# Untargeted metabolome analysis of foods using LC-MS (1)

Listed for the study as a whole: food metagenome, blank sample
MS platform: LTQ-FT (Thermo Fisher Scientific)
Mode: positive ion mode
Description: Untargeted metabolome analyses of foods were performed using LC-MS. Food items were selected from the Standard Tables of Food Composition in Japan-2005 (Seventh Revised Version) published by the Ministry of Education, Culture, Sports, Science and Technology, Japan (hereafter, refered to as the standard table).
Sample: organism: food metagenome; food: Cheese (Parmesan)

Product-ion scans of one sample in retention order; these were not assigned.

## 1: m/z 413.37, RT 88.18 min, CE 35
130.21 2
225.66 4
228.52 3
262.03 3
265.03 2
276.23 8
298.26 2
317.39 8
325.36 7
350.22 100
367.36 12
395.17 10
396.36 20
404.68 5

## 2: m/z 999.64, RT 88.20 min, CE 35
355.36 9
582.12 19
747.03 24
771.95 5
844.58 5
854.77 13
867.24 26
877.60 58
938.54 100
946.18 5
968.61 19

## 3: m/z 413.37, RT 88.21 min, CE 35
146.98 3
264.92 4
301.29 3
339.73 3
350.26 100
354.27 2
367.08 9
367.80 3
395.14 19
396.43 19

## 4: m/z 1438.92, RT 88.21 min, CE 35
490.26 53
637.67 100
875.34 53
1336.63 60

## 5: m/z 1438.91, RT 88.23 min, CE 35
428.60 40
850.48 69
910.55 100
924.73 87
1016.76 52
1415.30 78

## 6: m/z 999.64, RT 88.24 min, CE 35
519.32 34
666.69 29
723.62 48
766.56 100
847.14 32
872.45 26
939.86 15
969.39 28
982.93 22

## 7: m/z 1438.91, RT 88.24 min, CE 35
433.66 90
1196.50 100

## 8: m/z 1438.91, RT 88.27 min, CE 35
947.98 57
1271.51 100

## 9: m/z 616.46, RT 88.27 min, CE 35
264.94 2
273.11 6
309.03 4
353.17 3
459.23 8
511.39 5
555.33 2
597.93 4
599.32 100

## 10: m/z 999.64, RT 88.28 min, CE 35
510.45 100
688.38 81

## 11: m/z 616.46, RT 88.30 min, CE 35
229.27 3
265.01 3
273.28 4
309.01 3
371.38 4
441.06 4
459.18 8
492.27 2
585.32 2
598.70 15
599.39 100

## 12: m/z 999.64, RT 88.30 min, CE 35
704.96 100
736.14 19
851.36 70

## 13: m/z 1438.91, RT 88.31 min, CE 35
1182.51 100

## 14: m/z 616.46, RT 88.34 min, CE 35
220.80 2
228.98 2
272.99 7
459.28 9
511.32 5
555.34 2
599.31 100

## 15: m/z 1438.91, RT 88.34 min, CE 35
696.50 89
757.22 100
841.73 91
1123.12 23
1242.61 57
1416.57 29
1423.13 27

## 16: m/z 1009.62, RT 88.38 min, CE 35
321.23 48
530.68 100
655.16 17
948.88 77
949.98 29
966.07 92

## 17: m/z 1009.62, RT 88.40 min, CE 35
594.73 43
653.57 100
887.61 35
894.73 57
948.58 66
962.30 68

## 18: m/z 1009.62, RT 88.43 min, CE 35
530.23 19
669.96 18
739.27 24
920.29 100

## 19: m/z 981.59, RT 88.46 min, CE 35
371.36 6
418.19 11
441.38 27
502.26 69
506.15 18
550.10 5
564.23 6
723.97 11
727.03 5
728.31 5
859.53 27
879.70 14
886.96 15
920.17 8
963.23 100
964.36 24

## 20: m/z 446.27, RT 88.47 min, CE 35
429.31 100

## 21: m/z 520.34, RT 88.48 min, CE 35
184.02 17
502.44 100

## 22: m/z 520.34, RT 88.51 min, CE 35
184.09 18
502.56 100

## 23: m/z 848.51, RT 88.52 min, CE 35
249.18 3
309.42 3
353.21 2
373.31 6
383.14 3
441.18 5
463.16 2
505.44 4
533.47 2
535.09 2
549.58 3
621.33 2
637.14 4
699.57 2
713.21 3
714.14 3
727.31 5
731.42 3
743.33 5
745.31 4
787.29 8
802.67 2
803.77 3
831.30 100

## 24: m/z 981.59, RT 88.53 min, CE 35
311.78 14
354.18 21
355.37 17
398.42 20
408.30 9
502.32 100
639.27 35
661.00 41
665.42 22
687.41 23
816.40 37
859.27 55
921.69 39
945.71 12
963.25 53
963.98 32

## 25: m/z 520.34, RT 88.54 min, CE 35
184.08 16
502.40 100

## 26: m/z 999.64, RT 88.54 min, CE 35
643.42 11
877.65 51
911.64 37
937.59 100
938.42 27
953.97 18
982.61 10

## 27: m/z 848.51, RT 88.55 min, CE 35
329.41 2
341.34 3
373.48 4
375.27 3
383.24 5
397.01 2
416.85 4
447.12 3
489.61 3
533.47 3
549.44 3
593.21 7
639.49 2
655.19 4
681.35 2
683.35 5
691.41 2
725.14 4
726.97 3
727.60 4
733.13 4
735.40 5
765.23 4
778.87 4
781.44 2
787.11 7
812.72 2
831.41 100

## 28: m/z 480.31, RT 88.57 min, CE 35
339.32 51
419.22 8
462.30 100

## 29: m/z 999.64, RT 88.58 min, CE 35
581.82 45
780.04 28
936.55 30
937.58 29
938.41 100
963.12 48
963.81 42

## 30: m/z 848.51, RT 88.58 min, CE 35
265.27 2
309.02 2
311.50 4
353.16 2
373.33 6
375.27 2
397.22 5
417.15 6
497.26 3
529.24 3
548.99 2
551.27 3
578.58 3
584.75 3
611.43 7
623.68 2
636.91 2
681.44 2
683.61 4
717.52 2
725.31 3
727.40 13
743.28 6
766.17 2
770.71 4
787.08 2
831.35 100

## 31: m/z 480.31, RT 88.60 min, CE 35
339.37 53
419.27 6
462.26 100

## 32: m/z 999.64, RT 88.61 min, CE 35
366.89 72
511.35 20
647.53 29
712.99 100
722.13 20
918.19 15
938.17 85
938.79 26
956.55 23
968.80 14
980.47 71

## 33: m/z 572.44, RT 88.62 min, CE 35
221.15 4
272.96 4
369.27 3
422.95 2
467.07 6
510.88 5
511.48 3
537.17 3
553.86 7
555.30 100

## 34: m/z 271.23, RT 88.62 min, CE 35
254.19 100
255.20 2

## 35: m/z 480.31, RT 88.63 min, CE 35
339.31 53
419.17 7
462.23 100

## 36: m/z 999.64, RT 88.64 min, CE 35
300.88 25
356.21 18
405.28 32
665.38 8
713.43 52
878.21 41
923.74 13
939.48 59
956.69 21
981.80 100

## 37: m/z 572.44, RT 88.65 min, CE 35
273.01 7
415.15 11
415.81 2
423.21 3
437.56 2
467.33 2
533.77 3
536.26 2
553.41 4
555.35 100

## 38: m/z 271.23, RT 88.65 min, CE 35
254.20 100

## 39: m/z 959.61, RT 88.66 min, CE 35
339.41 18
419.03 4
462.28 7
480.30 100
555.29 7
583.29 5
674.72 8
828.03 3
850.68 8
862.50 3
915.46 5
929.60 3
941.02 8

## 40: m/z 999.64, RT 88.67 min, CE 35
372.40 21
492.64 20
701.71 34
913.66 68
955.94 37
966.54 84
982.74 100
